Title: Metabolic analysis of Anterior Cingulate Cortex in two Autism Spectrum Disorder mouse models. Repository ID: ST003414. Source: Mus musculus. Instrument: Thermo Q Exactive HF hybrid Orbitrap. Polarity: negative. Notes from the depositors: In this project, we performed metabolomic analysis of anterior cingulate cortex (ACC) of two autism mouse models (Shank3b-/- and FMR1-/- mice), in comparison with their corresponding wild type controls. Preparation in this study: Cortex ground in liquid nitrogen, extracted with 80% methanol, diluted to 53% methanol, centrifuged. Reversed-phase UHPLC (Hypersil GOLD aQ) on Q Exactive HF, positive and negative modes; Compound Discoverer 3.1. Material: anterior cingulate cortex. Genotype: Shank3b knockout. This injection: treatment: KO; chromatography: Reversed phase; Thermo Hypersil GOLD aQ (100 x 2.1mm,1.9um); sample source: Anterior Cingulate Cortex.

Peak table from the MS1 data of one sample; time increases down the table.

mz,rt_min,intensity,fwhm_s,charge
882.534,14.50,3.8e5,3,-
437.239,14.50,2.9e5,17,-
608.321,14.50,2.4e5,5,-
353.307,14.50,2.2e5,5,-
480.142,14.50,2.1e5,17,-
418.248,14.50,2.0e5,22,-
453.199,14.50,1.5e5,7,-
355.195,14.51,1.1e6,5,-
476.279,14.51,7.9e5,5,-
347.244,14.51,6.4e5,27,-
291.234,14.51,5.8e5,3,-
380.260,14.51,5.3e5,4,-
349.224,14.51,3.4e5,16,-
415.183,14.51,3.3e5,18,-
473.207,14.53,9.2e5,35,1
528.310,14.53,8.1e5,5,-
381.080,14.53,7.4e5,12,-
381.186,14.53,6.4e5,39,-
625.383,14.54,1.0e6,16,-
431.266,14.54,9.4e5,4,-
505.194,14.54,9.1e5,3,-
380.218,14.54,5.8e5,12,-
461.251,14.54,5.3e5,4,-
364.204,14.54,4.3e5,23,-
435.203,14.54,4.1e5,11,-
115.898,14.54,3.5e5,14,-
747.470,14.54,1.0e6,4,-
1040.636,14.54,9.0e5,3,-
615.464,14.54,8.7e5,4,-
447.274,14.54,7.4e5,4,-
771.415,14.54,6.5e5,3,-
496.270,14.54,6.1e5,3,-
326.175,14.54,5.3e5,4,-
773.414,14.54,4.4e5,3,-
281.228,14.56,9.4e5,3,-
953.623,14.56,9.2e5,3,1
297.223,14.56,9.0e5,3,-
249.187,14.56,7.5e5,4,-
887.559,14.56,6.7e5,19,-
108.997,14.56,6.1e5,37,-
609.428,14.56,5.5e5,16,-
552.294,14.56,5.1e5,3,-
347.259,14.57,8.4e5,3,-
162.359,14.57,6.1e5,3,-
239.060,14.59,7.4e5,3,-
878.499,14.62,6.7e5,8,-
479.212,14.62,1.1e6,7,-
522.222,14.62,9.8e5,5,-
1060.797,14.62,9.0e5,5,-
423.275,14.62,8.4e5,5,-
449.220,14.62,6.5e5,11,-
257.229,14.62,6.4e5,3,-
747.521,14.62,6.2e5,21,-
306.094,14.64,9.9e5,5,-
1110.813,14.64,8.8e5,6,-
156.610,14.64,6.0e5,5,-
1111.816,14.65,1.2e6,4,-
841.581,14.66,5.3e5,12,-
665.395,14.66,3.8e5,4,-
341.251,14.67,8.6e5,3,-
455.195,14.67,6.7e5,3,-
567.464,14.67,5.1e5,3,-
131.945,14.67,4.6e5,30,-
121.030,14.67,4.4e5,19,-
108.997,14.69,1.1e6,6,-
399.170,14.69,9.3e5,5,-
405.212,14.69,9.1e5,5,-
418.232,14.69,8.2e5,6,-
364.203,14.69,8.1e5,6,-
414.188,14.69,7.9e5,5,-
404.216,14.69,5.5e5,5,-
168.964,14.69,5.4e5,6,-
435.204,14.69,5.2e5,5,-
451.255,14.69,4.8e5,6,-
425.220,14.69,4.7e5,6,-
499.152,14.69,4.4e5,5,-
200.990,14.69,4.2e5,4,-
459.192,14.69,3.1e5,4,-
453.198,14.69,2.7e5,4,-
359.167,14.69,2.7e5,4,-
134.993,14.69,2.6e5,6,-
439.236,14.69,2.2e5,4,-
278.249,14.70,1.0e6,6,-
497.156,14.70,9.3e5,6,-
461.292,14.70,9.2e5,4,-
526.295,14.70,8.1e5,6,-
498.154,14.70,8.0e5,6,-
670.396,14.70,7.3e5,5,1
790.563,14.70,4.8e5,10,-
640.402,14.70,4.5e5,6,1
403.196,14.70,4.4e5,5,-
415.183,14.70,4.1e5,4,-
182.979,14.70,3.9e5,4,-
437.238,14.70,3.7e5,5,-
409.246,14.70,3.7e5,4,-
167.019,14.70,3.6e5,5,-
491.122,14.70,3.1e5,4,-
757.335,14.70,2.6e5,8,-
951.472,14.70,2.2e5,7,-
193.016,14.70,2.1e5,7,-
128.950,14.70,2.1e5,8,-
797.536,14.70,1.8e5,7,-
311.260,14.70,1.8e5,6,-
557.337,14.72,7.2e5,5,1
349.224,14.72,5.7e5,7,-
608.359,14.72,5.3e5,7,-
338.270,14.72,3.4e5,6,-
346.248,14.72,2.7e5,7,-
454.214,14.72,2.5e5,5,-
652.385,14.72,2.4e5,7,-
638.369,14.72,2.3e5,4,-
358.244,14.72,2.1e5,4,-
339.201,14.72,1.2e5,6,-
355.322,14.74,9.1e5,6,1
651.451,14.74,7.9e5,5,1
818.591,14.74,7.4e5,13,-
684.411,14.74,6.6e5,6,-
594.343,14.74,5.1e5,7,-
601.364,14.74,5.1e5,5,-
353.216,14.74,4.1e5,7,-
645.391,14.74,3.1e5,4,-
548.408,14.74,2.9e5,8,-
323.260,14.74,2.2e5,4,-
423.349,14.74,2.1e5,7,-
373.259,14.74,1.6e5,4,-
133.924,14.74,1.4e5,6,-
115.077,14.74,1.4e5,7,-
238.970,14.74,1.4e5,6,-
500.280,14.74,1.1e5,6,-
437.292,14.75,7.3e5,5,-
559.306,14.75,5.5e5,5,-
435.274,14.75,3.3e5,7,-
313.222,14.75,2.7e5,4,-
348.247,14.75,1.9e5,6,-
129.056,14.75,1.7e5,7,-
592.363,14.75,1.5e5,5,-
604.364,14.77,9.2e5,6,1
158.939,14.77,6.9e5,11,-
824.584,14.77,4.9e5,6,1
131.014,14.77,4.5e5,10,-
203.947,14.77,3.6e5,7,-
141.929,14.77,3.6e5,7,-
114.935,14.77,3.4e5,9,-
217.854,14.77,2.8e5,9,-
177.056,14.77,2.7e5,9,-
506.326,14.77,2.5e5,4,-
151.020,14.77,2.4e5,7,-
429.175,14.77,2.3e5,4,-
882.588,14.77,1.9e5,6,-
265.031,14.77,1.8e5,6,-
143.926,14.77,1.8e5,6,-
197.023,14.77,1.7e5,5,-
421.240,14.77,1.4e5,4,-
582.343,14.77,1.4e5,4,-
414.360,14.77,1.3e5,4,-
455.252,14.77,1.2e5,5,-
159.940,14.78,1.1e6,9,-
435.253,14.78,9.1e5,6,1
626.279,14.78,8.9e5,6,1
1049.682,14.78,8.6e5,5,1
138.587,14.78,8.0e5,6,-
204.943,14.78,7.2e5,12,-
306.046,14.78,6.2e5,6,-
636.351,14.78,6.2e5,5,-
868.602,14.78,5.5e5,9,-
435.134,14.78,5.1e5,5,-
352.286,14.78,5.0e5,4,-
305.049,14.78,4.5e5,7,-
130.018,14.78,3.8e5,8,-
491.241,14.78,3.2e5,4,-
138.591,14.78,3.0e5,5,-
489.249,14.78,3.0e5,4,-
260.046,14.78,2.8e5,6,-
163.040,14.78,2.7e5,7,-
149.025,14.78,2.6e5,5,-
556.328,14.78,2.5e5,4,-
419.245,14.78,2.5e5,6,-
218.959,14.78,2.4e5,7,-
229.943,14.78,2.2e5,5,-
138.838,14.78,2.2e5,4,-
135.895,14.78,2.2e5,9,-
162.044,14.78,2.0e5,7,-
420.244,14.78,1.9e5,5,-
196.027,14.78,1.9e5,4,-
223.019,14.78,1.8e5,4,-
175.021,14.78,1.7e5,6,-
530.303,14.80,8.0e5,5,-
161.936,14.80,5.4e5,9,-
431.155,14.80,4.8e5,7,-
387.148,14.80,4.5e5,4,-
444.244,14.80,4.4e5,5,-
298.248,14.80,2.8e5,7,-
230.940,14.80,2.6e5,7,-
443.248,14.80,2.3e5,4,-
487.255,14.80,2.2e5,5,-
355.159,14.81,9.2e5,7,-
432.263,14.81,4.0e5,4,-
269.249,14.81,3.8e5,5,-
264.035,14.81,3.4e5,6,-
250.145,14.81,3.4e5,5,-
115.899,14.81,2.8e5,7,-
411.274,14.83,7.7e5,5,-
552.333,14.83,2.5e5,7,-
351.221,14.84,6.8e5,5,-
583.473,14.84,6.6e5,5,-
1062.812,14.84,6.1e5,7,1
319.248,14.84,5.4e5,6,-
628.414,14.85,1.1e6,5,1
881.624,14.85,1.1e6,5,-
641.466,14.85,1.0e6,5,1
825.636,14.85,1.0e6,4,-
1012.796,14.85,9.9e5,5,1
433.193,14.85,8.3e5,7,1
394.234,14.85,6.0e5,10,-
635.457,14.85,4.9e5,6,-
389.251,14.85,4.9e5,9,-
605.465,14.85,4.3e5,4,-
105.018,14.85,4.0e5,7,-
823.635,14.86,1.1e6,4,-
254.948,14.86,7.5e5,4,-
256.466,14.86,6.6e5,3,-
215.011,14.86,4.5e5,15,-
485.225,14.86,2.8e5,4,-
882.626,14.87,9.5e5,5,-
627.416,14.87,8.6e5,5,-
375.274,14.88,7.3e5,7,-
254.813,14.88,4.1e5,5,-
542.467,14.88,8.2e5,7,-
433.333,14.88,5.1e5,2,-
451.254,14.89,2.8e5,3,-
489.278,14.89,5.2e5,5,-
417.242,14.89,4.9e5,3,-
537.490,14.89,4.3e5,3,-
145.095,14.89,2.8e5,4,-
195.027,14.89,2.2e5,3,-
566.347,14.91,1.0e6,4,1
559.472,14.91,5.9e5,3,-
556.319,14.91,4.4e5,4,-
108.997,14.91,3.5e5,6,-
433.260,14.91,3.3e5,4,-
841.581,14.91,3.2e5,3,-
293.249,14.91,1.1e6,4,-
343.141,14.91,8.2e5,3,-
652.294,14.91,7.6e5,4,1
444.244,14.91,5.0e5,4,-
810.531,14.91,4.8e5,29,-
145.091,14.91,4.3e5,4,-
264.035,14.91,3.4e5,4,-
114.934,14.91,3.2e5,4,-
790.563,14.91,3.0e5,3,-
384.313,14.93,7.3e5,3,-
431.155,14.93,3.4e5,4,-
171.140,14.93,3.1e5,4,-
488.252,14.93,2.7e5,3,-
630.380,14.94,7.7e5,5,-
797.535,14.94,4.5e5,10,-
747.498,14.94,3.6e5,4,-
473.153,14.96,6.9e5,98,-
563.353,14.96,5.8e5,2,-
342.271,14.97,1.1e6,6,-
1038.812,14.97,6.5e5,6,-
729.384,14.97,4.5e5,4,-
680.447,14.98,9.5e5,5,1
401.290,14.98,8.6e5,6,-
302.295,14.98,8.0e5,6,-
391.253,14.98,6.4e5,6,-
889.727,14.98,6.4e5,3,-
117.925,14.98,3.1e5,8,-
194.031,14.98,2.9e5,9,-
455.193,14.99,1.0e6,3,-
435.134,14.99,8.9e5,6,-
306.046,14.99,8.9e5,10,-
158.939,14.99,8.6e5,7,-
233.043,14.99,7.3e5,5,-
679.447,14.99,7.3e5,6,-
260.046,14.99,6.7e5,6,-
753.467,14.99,6.4e5,5,-
244.955,14.99,6.2e5,10,-
676.492,14.99,5.3e5,5,-
216.039,14.99,5.0e5,6,-
133.010,14.99,4.5e5,3,-
1088.829,14.99,4.4e5,7,-
758.336,14.99,2.7e5,10,-
176.060,14.99,2.7e5,18,-
459.274,15.00,8.0e5,3,-
232.048,15.00,6.3e5,6,-
443.282,15.00,6.0e5,3,-
191.072,15.00,5.9e5,9,-
307.043,15.00,5.4e5,8,-
177.056,15.00,5.2e5,9,-
190.075,15.00,5.2e5,8,-
153.016,15.00,5.1e5,8,-
171.103,15.00,4.4e5,5,-
115.898,15.00,3.8e5,11,-
636.353,15.00,3.5e5,15,-
774.544,15.00,2.5e5,12,-
305.050,15.01,8.6e5,6,-
205.087,15.01,8.1e5,22,-
101.934,15.01,5.4e5,27,-
176.020,15.01,4.6e5,6,-
390.269,15.01,4.4e5,3,-
152.020,15.01,4.3e5,4,-
208.047,15.01,3.7e5,3,-
431.191,15.03,9.7e5,3,-
667.481,15.03,8.1e5,4,1
794.573,15.03,6.5e5,12,1
204.091,15.03,5.2e5,38,-
757.334,15.03,5.2e5,9,-
750.538,15.03,3.5e5,10,-
115.943,15.03,3.3e5,13,-
531.232,15.03,8.9e5,8,-
459.295,15.03,4.6e5,6,-
879.677,15.03,4.3e5,2,1
555.351,15.03,3.2e5,5,-
299.260,15.03,2.7e5,6,-
437.290,15.05,1.1e6,4,-
409.246,15.05,7.9e5,10,1
413.270,15.05,7.4e5,6,-
436.293,15.05,4.7e5,2,-
485.226,15.05,4.0e5,5,-
867.598,15.05,4.0e5,18,1
379.216,15.05,3.5e5,4,-
724.531,15.05,3.3e5,3,-
546.283,15.05,1.9e5,5,-
115.926,15.05,1.7e5,16,-
778.562,15.05,1.6e5,10,-
220.179,15.05,1.6e5,15,-
790.562,15.05,1.5e5,3,-
201.958,15.05,1.3e5,13,-
363.240,15.05,1.3e5,11,-
115.916,15.05,1.2e5,3,-
793.582,15.05,1.0e5,14,-
338.217,15.07,4.4e5,4,-
511.306,15.07,4.0e5,4,-
606.380,15.07,3.7e5,4,-
580.327,15.07,3.7e5,5,-
346.248,15.07,3.6e5,16,-
641.240,15.07,2.9e5,4,1
568.269,15.07,2.3e5,27,1
841.582,15.07,2.0e5,16,-
323.189,15.07,1.7e5,33,-
811.535,15.07,1.6e5,15,-
257.240,15.07,1.6e5,8,-
640.242,15.07,1.4e5,5,-
676.384,15.07,1.4e5,7,-
832.611,15.07,1.2e5,15,-
409.264,15.08,1.1e6,6,1
367.359,15.08,4.3e5,9,-
432.263,15.08,2.1e5,19,-
433.259,15.08,1.8e5,19,-
301.238,15.08,1.6e5,14,-
333.227,15.08,1.2e5,15,-
645.458,15.08,1.2e5,13,-
634.338,15.08,1.1e5,7,-
415.308,15.10,5.7e5,7,1
287.223,15.10,2.1e5,16,-
736.408,15.10,1.1e5,4,-
136.892,15.12,5.6e5,80,-
319.265,15.12,2.3e5,6,-
115.944,15.12,2.3e5,10,-
135.895,15.12,2.1e5,67,-
201.860,15.12,1.5e5,24,-
434.260,15.12,1.1e5,14,-
610.376,15.13,9.7e4,6,-
453.291,15.15,7.9e5,6,1
431.155,15.15,5.5e5,16,1
437.269,15.15,4.3e5,7,-
203.946,15.15,3.4e5,63,-
596.359,15.15,2.8e5,8,1
241.218,15.15,2.2e5,91,-
443.067,15.15,2.0e5,12,1
407.191,15.15,1.7e5,5,-
413.290,15.15,1.4e5,5,-
620.359,15.15,1.3e5,8,-
389.268,15.15,1.3e5,4,-
486.258,15.15,1.0e5,13,-
185.155,15.15,9.6e4,16,-
918.986,15.16,6.5e5,22,-
217.854,15.16,3.4e5,18,-
800.937,15.16,2.7e5,9,2
418.248,15.16,2.2e5,18,-
532.259,15.16,1.8e5,13,-
465.247,15.16,1.6e5,14,-
388.256,15.16,1.5e5,17,-
322.196,15.16,1.3e5,39,-
325.276,15.16,1.2e5,6,-
288.035,15.16,1.1e5,12,-
786.532,15.18,7.8e5,31,1
497.317,15.18,4.7e5,6,1
342.248,15.18,2.5e5,6,-
388.149,15.18,2.3e5,13,-
770.926,15.18,1.7e5,14,2
214.860,15.18,1.3e5,23,-
119.925,15.18,1.2e5,25,-
864.579,15.18,9.6e4,16,-
698.426,15.20,2.5e5,6,-
567.476,15.20,1.9e5,4,-
712.443,15.20,1.7e5,5,-
304.053,15.20,1.7e5,20,-
546.321,15.20,1.5e5,10,-
